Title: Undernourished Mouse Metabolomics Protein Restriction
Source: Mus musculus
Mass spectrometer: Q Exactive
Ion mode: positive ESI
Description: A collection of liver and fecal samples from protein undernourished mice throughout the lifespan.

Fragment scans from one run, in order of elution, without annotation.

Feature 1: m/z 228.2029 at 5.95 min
strong (>30%): 175.1534 109.1045 95.0884 83.0879 81.0723 67.0563 55.0561
medium (5-30%): 228.2024 211.1752 193.1641 163.9700 151.1527 147.1214 133.1049 123.1204 119.9789 119.0895 118.9712 111.1200 111.0837 107.0887 97.1041 97.0675 93.0726 79.0566 71.0513 69.0720 57.0718

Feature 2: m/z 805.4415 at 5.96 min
strong (>30%): 344.1829 343.1752 303.1790 180.1072
medium (5-30%): 805.4363 699.3923 668.3527 593.3468 591.3337 468.2618 285.1678 272.1354 225.1454 164.0758 138.0955 136.0797 124.0795
weak (<5%): 773.2405 574.3049 535.1166 283.1529 271.1539 211.1292 202.1422 186.0693 166.0915 120.0842 88.9369

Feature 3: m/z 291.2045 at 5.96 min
strong (>30%): 135.0845
medium (5-30%): 291.2036 273.1933 255.1825 187.1176 175.1169 166.0911 161.1009
weak (<5%): 245.2005 189.1332 160.0929 121.0685 115.0579 105.0730 95.0880 91.0569 86.8655 81.0722 79.0562

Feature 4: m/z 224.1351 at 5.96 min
strong (>30%): 224.1346 165.0595 93.0727
medium (5-30%): 159.9734 141.9631 121.0685 119.0526 113.9671 91.0569 79.0565 60.0827 58.0670
weak (<5%): 200.9787 155.9793 137.9682 121.9533 120.0605 105.0478 103.0571 97.9716 95.9630 95.0519 77.0409 56.9440

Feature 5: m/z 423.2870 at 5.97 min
strong (>30%): 405.2749
medium (5-30%): 423.2866 369.2533 351.2398 341.2563 333.2308 323.2466 199.1534 185.1379 159.1215 157.1062 147.1213 145.1056 135.1207 133.1051 131.0892 121.1050 119.0892 117.0734 109.1045 107.0885 105.0732 95.0883 93.0726 81.0724 79.0566 67.0563 55.0562

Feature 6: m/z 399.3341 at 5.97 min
strong (>30%): 399.3336 198.1912
medium (5-30%): 382.3056 381.3217 364.2982 363.3106 184.1385 170.1588 138.1319 121.1049 107.0888 97.0677 95.0882 93.0726 83.0880 81.0724 79.0566 71.0877 69.0721 67.0562 55.0561
weak (<5%): 181.1644 166.1278 147.0708 97.1043 56.0796

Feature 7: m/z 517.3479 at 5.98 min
strong (>30%): 464.2972 126.0257
medium (5-30%): 482.3088 463.2829 339.2788 286.3017 208.0707 201.1694 175.1532 161.1374 159.1216 149.1373 147.1216 145.1057 135.1209 133.1053 121.1049 119.0891 107.0887 105.0732 95.0884 93.0726 91.0569 83.0880 81.0723 79.0567 69.0719 67.0563

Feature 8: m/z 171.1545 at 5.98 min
strong (>30%): 171.1543 89.0736 72.0466
medium (5-30%): 148.9812 83.0880 55.0562
weak (<5%): 130.9706 111.0835 100.1152

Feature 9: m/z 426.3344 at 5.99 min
strong (>30%): 373.2841 355.2733 198.1913
medium (5-30%): 409.3553 391.3429 215.2184 212.1717 166.1645 165.0962 159.1216 157.1055 147.1210 145.1052 133.1051 131.0896 121.1045 119.0892 109.1046 107.0888 105.0730 95.0883 93.0726 83.0880 81.0723 79.0566 69.0721 67.0563 55.0561

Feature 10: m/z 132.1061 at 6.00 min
strong (>30%): 88.0069 86.0990
medium (5-30%): 115.9677 98.0102 97.0124 89.0045 69.0721
weak (<5%): 117.9629 79.0011

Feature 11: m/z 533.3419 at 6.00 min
strong (>30%): 480.2916 462.2806 337.2625 126.0258
medium (5-30%): 498.3010 319.2507 227.1859 227.1498 225.1710 213.1691 209.1387 208.0694 199.1545 185.1387 169.1063 159.1215 157.1060 145.1050 133.1051 130.0540 119.0888 109.1046 107.0886 105.0730 95.0883 91.0568 81.0723 67.0563

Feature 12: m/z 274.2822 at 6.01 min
strong (>30%): 274.2820
medium (5-30%): 256.2707 106.0894 88.0783 70.0672 57.0718
weak (<5%): 230.2552 229.2052 121.1043 109.1047 102.0944 96.0916 95.0884 85.1036 81.0721 71.0877

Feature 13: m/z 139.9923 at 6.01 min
strong (>30%): 116.9754 57.9367
medium (5-30%): 117.0025 103.0023 98.9638 83.0627 63.9386 58.0670

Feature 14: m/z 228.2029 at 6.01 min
strong (>30%): 175.1534 109.1044 95.0883 83.0879 81.0723 67.0563 55.0561
medium (5-30%): 228.2027 211.1753 193.1645 151.1529 147.1212 133.1051 123.1203 119.0891 111.0837 107.0886 105.0732 97.1041 93.0727 91.0570 79.0565 69.0720
weak (<5%): 149.1373 137.1004 97.0676 85.0675 71.0512

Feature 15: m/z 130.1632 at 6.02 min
strong (>30%): 130.1630 88.1147
medium (5-30%): 87.0067 74.0987 74.0258 57.0718
weak (<5%): 113.9672 86.0988 84.0831 78.0010

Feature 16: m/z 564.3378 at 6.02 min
strong (>30%): 431.3278 413.3164
medium (5-30%): 367.3097 227.1875 213.1697 199.1542 180.1087 173.1374 171.1219 159.1215 157.1053 147.1213 145.1051 133.1049 121.1053 119.0891 109.1046 107.0886 105.0730 100.1340 95.0883 91.0564 83.0878 81.0722 73.0632 70.0744 69.0722 67.0564

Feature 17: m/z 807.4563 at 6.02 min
strong (>30%): 180.1073
medium (5-30%): 746.2532 701.4061 470.2786 345.1882 344.1825 343.1744 303.1796 285.1696 272.1364 256.1756 189.8532 95.9098
weak (<5%): 105.0362

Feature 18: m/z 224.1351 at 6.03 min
strong (>30%): 224.1347 165.0595 93.0727
medium (5-30%): 159.9737 141.9627 121.0685 119.0527 113.9670 95.0518 91.0569 79.0566 60.0828 58.0671
weak (<5%): 200.9785 170.0974 155.9794 131.9783 119.0455 105.0482 103.0574 97.9717 77.0410 73.0668 56.9442 53.0404

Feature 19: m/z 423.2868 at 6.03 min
strong (>30%): 405.2746 95.0883
medium (5-30%): 423.2857 405.3261 387.2634 369.2529 351.2419 341.2579 323.2469 199.1531 163.1169 159.1214 157.1063 147.1212 145.1053 135.1206 133.1054 131.0896 121.1049 119.0891 109.1044 107.0888 105.0731 93.0726 91.0569 81.0722 67.0562 55.0561

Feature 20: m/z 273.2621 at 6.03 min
strong (>30%): 228.2027 95.0883
medium (5-30%): 229.1869 211.1754 193.1644 175.1534 133.1051 109.1044 97.1041 83.0880 81.0723 69.0719 67.0563 55.0561
weak (<5%): 147.1211 119.0888 111.0843 107.0888 105.0728 97.0676 93.0727 66.9577

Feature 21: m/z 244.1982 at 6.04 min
strong (>30%): 212.1708
medium (5-30%): 226.1867 183.1566 177.1328 167.1487 166.1644 149.1369 142.9165 121.1047 111.0835 109.1044 107.0886 97.0672 95.0880 93.0726 85.0674 83.0880 81.0723 69.0720 67.0564 55.0561
weak (<5%): 244.1971 225.1502 217.9396 169.1172 79.0566 61.9001 58.9174

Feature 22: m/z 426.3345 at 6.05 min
strong (>30%): 373.2851 355.2733 198.1910
medium (5-30%): 409.3530 391.3465 212.1706 199.1522 177.0968 166.1639 165.0958 159.1210 147.1212 145.1057 133.1046 131.0893 121.1050 119.0887 107.0884 105.0732 97.1041 95.0883 93.0726 91.0572 83.0879 81.0723 69.0720 67.0565 55.0562

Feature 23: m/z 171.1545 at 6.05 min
strong (>30%): 171.1543 89.0736 83.0880 72.0466
medium (5-30%): 111.0835 55.0562
weak (<5%): 162.7943 148.9809 93.0730 69.9875 56.9458

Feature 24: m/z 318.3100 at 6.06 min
strong (>30%): 318.3096 256.2709
medium (5-30%): 102.0944 99.0469 88.0783 70.0672 57.0718
weak (<5%): 300.2963 119.0888 101.0627 97.0679 95.0884 95.0518 73.0953 71.0876

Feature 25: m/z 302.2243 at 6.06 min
strong (>30%): 285.1971 241.2426 240.2393 165.1686 109.1045 95.0884 81.0723 67.0563
medium (5-30%): 282.7053 207.1803 206.2552 189.1699 183.1803 171.2231 123.1206 119.0891 107.0887 105.0729 97.1042 93.0731 91.0570 83.0880 79.0565 71.0878 69.0721 61.0126 57.0719 55.0561

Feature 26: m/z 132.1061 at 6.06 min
strong (>30%): 88.0068 86.0990
medium (5-30%): 115.9676 98.0102 97.0125 89.0046 69.0720
weak (<5%): 132.1059 117.9630 116.9754 79.0011

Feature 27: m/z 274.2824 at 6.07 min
strong (>30%): 274.2821
medium (5-30%): 256.2708 106.0896 88.0783 70.0673 57.0718
weak (<5%): 230.2554 212.2437 138.1034 102.0944 85.1037 71.0878

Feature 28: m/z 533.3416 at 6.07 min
strong (>30%): 480.2919 462.2802 126.0257
medium (5-30%): 498.3036 337.2630 319.2518 227.1490 225.1710 213.1695 209.1382 208.0699 199.1535 185.1384 183.1221 161.1370 159.1217 157.1058 147.1216 145.1055 133.1051 121.1049 119.0892 107.0888 105.0731 95.0883 93.0724 81.0721 69.0720

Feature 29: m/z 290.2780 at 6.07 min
strong (>30%): 290.2775 242.2549 88.0783
medium (5-30%): 122.0848 118.0898 74.0622 58.0671 57.0718 56.0514
weak (<5%): 272.2662 169.0914 109.0681 86.0627 85.1038 71.0877 60.0463

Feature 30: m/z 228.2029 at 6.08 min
strong (>30%): 175.1534 109.1045 95.0884 83.0880 81.0723 67.0563 55.0562
medium (5-30%): 228.2041 211.1753 193.1644 163.9696 151.1522 137.1000 133.1051 119.9787 119.0890 118.9709 116.9550 111.0837 107.0887 105.0731 97.1040 97.0677 93.0723 79.0565 71.0512 69.0720 57.0719

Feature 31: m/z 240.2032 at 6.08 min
strong (>30%): 223.1761 95.0884 81.0724 67.0563
medium (5-30%): 240.2029 187.1540 177.1689 163.1526 145.1049 135.1207 131.0898 121.1050 109.1045 107.0887 97.1041 97.0676 93.0727 91.0571 83.0880 79.0567 69.0720 57.0720 57.0353 55.0561
weak (<5%): 158.1606 143.0835 140.9540 135.9849

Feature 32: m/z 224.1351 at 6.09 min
strong (>30%): 224.1347 165.0596 93.0727
medium (5-30%): 159.9741 141.9626 121.0684 119.0529 113.9670 91.0569 79.0566 60.0827 58.0671
weak (<5%): 200.9783 177.9613 155.9799 131.9784 105.0479 103.0575 97.9715 95.0519 77.0407 73.0671 72.9394 56.9441

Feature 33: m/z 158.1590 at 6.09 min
strong (>30%): 158.1587 102.0944
medium (5-30%): 57.0718
weak (<5%): 146.9653 128.9546 117.9623 116.1104 112.1156 95.0884 86.0988 72.9390 70.0672 69.0719 56.0514 55.9363

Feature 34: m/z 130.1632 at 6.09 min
strong (>30%): 130.1630 88.1147
medium (5-30%): 113.9673 87.0067 78.0011 74.0987 74.0259 57.0719
weak (<5%): 84.0832 76.0815 70.0674 57.9545

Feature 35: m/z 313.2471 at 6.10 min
strong (>30%): 295.2355 277.2238 141.1315 71.0877 67.0563
medium (5-30%): 169.1277 161.1372 145.1053 135.1207 133.1055 127.1155 121.1048 119.0893 109.1047 107.0885 105.0730 99.0834 97.1039 95.0883 93.0727 91.0570 83.0880 83.0516 81.0723 79.0568 71.0512 69.0720 55.0562

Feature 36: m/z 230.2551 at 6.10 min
strong (>30%): 230.2545
medium (5-30%): 212.2440 121.9763 71.0876 62.0621 57.0718
weak (<5%): 213.1529 195.1436 182.8122 127.9371 121.1056 120.9687 99.9654 85.1038

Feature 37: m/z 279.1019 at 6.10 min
strong (>30%): 279.1016 219.0633
medium (5-30%): 201.0524 173.0570 149.0278
weak (<5%): 95.0883 81.0723 67.0560 57.0718

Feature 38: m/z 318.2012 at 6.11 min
strong (>30%): 256.2719 123.0841 121.1046 113.0630 111.0834 99.0469 97.0679 95.0884 95.0520 88.0783 81.0722 69.0720 67.0563 55.0562
medium (5-30%): 157.0908 125.0999 111.0474 109.0679 107.0884 101.9589 101.0628 93.0727 83.0878 71.0514 70.0671 59.0512 57.0719 57.0355

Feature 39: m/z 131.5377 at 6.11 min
strong (>30%): 88.0069 86.0990
medium (5-30%): 115.9676 97.0125 69.0719
weak (<5%): 116.9755 79.0013

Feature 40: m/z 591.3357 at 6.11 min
strong (>30%): 591.3356 343.1752
medium (5-30%): 466.2471 225.1456 211.1292 180.1069 164.0755 136.0800
weak (<5%): 467.2555 344.1848 299.1492 283.1523 269.1357 265.1412 210.1224 162.0966 120.0845

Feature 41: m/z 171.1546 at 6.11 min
strong (>30%): 171.1544 89.0736 72.0466
medium (5-30%): 83.0880 55.0561
weak (<5%): 148.9809 143.8569 130.9705 122.8385 111.0838 109.1039 107.1461 100.1150 81.0615 69.0720 54.0724

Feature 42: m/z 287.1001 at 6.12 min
strong (>30%): 287.0997 167.0388 147.0486
medium (5-30%): 119.0528 91.0572 67.0198
weak (<5%): 238.1677 95.0880 95.0520 82.9274

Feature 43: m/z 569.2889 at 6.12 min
strong (>30%): 88.0419
medium (5-30%): 569.2877 480.2375 131.0896 129.0736 120.0152 119.0893 117.0734 105.0729 95.0885 93.0727 91.0570 81.0723 79.0566 70.0309 67.0563
weak (<5%): 391.1877 169.1059 159.1216 157.1057 145.1055 143.0900 133.1052 122.0306 121.1052 107.0887 85.0131 74.0082

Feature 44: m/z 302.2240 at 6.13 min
strong (>30%): 285.1974 207.1806 189.1695 165.1688 109.1044 95.0884 81.0723 69.0720 67.0563
medium (5-30%): 225.1913 151.1163 149.1363 147.1214 137.0999 135.1208 133.1053 123.1206 121.1045 119.0891 107.0887 97.1039 97.0675 93.0729 91.0568 83.0879 79.0566 71.0513 55.0561

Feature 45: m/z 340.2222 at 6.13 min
strong (>30%): 267.2039 57.0718
medium (5-30%): 295.1985 277.1881 249.1926 231.1823 175.1167 165.1318 149.1009 133.1052 121.1045 119.0895 114.0215 109.0680 107.0888
weak (<5%): 74.8998 59.0319 51.9462

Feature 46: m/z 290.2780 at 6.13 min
strong (>30%): 290.2773 242.2543 88.0783
medium (5-30%): 169.0909 121.1045 109.0681 74.0621 58.0670 57.0718 56.0514
weak (<5%): 257.1393 232.2808 118.0893 71.0877

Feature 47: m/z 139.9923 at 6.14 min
strong (>30%): 116.9754 57.9368
medium (5-30%): 139.9922 83.0630 70.0670 58.0672
weak (<5%): 111.0454

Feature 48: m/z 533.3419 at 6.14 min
strong (>30%): 480.2926 462.2812 337.2624 126.0257
medium (5-30%): 498.3027 319.2520 227.1503 209.1387 208.0699 185.1385 183.1233 173.1376 159.1214 157.1064 145.1057 143.0898 133.1048 131.0898 119.0893 109.1042 107.0885 105.0731 95.0882 93.0729 81.0721 79.0565 67.0564 55.0561

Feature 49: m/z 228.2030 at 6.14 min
strong (>30%): 175.1531 163.9698 119.9789 118.9708 109.1046 95.0883 83.0879 81.0724 67.0563 55.0562
medium (5-30%): 228.2026 211.1762 193.1644 163.9463 147.1214 142.9953 135.1205 133.1055 132.8381 117.9632 116.9551 105.0733 97.1039 97.0680 93.0725 69.0720 60.9400 57.0718

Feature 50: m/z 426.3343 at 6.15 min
strong (>30%): 373.2843 355.2733
medium (5-30%): 261.1930 247.1759 231.1808 229.1861 213.1699 199.1545 185.1384 161.1375 159.1217 147.1213 145.1055 133.1052 121.1049 119.0892 109.1044 107.0890 105.0730 95.0885 93.0726 91.0569 81.0723 79.0565
weak (<5%): 337.2623 211.1549 171.1218 67.0564

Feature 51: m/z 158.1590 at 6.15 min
strong (>30%): 158.1589 102.0945
medium (5-30%): 57.0719
weak (<5%): 116.1107 112.1157
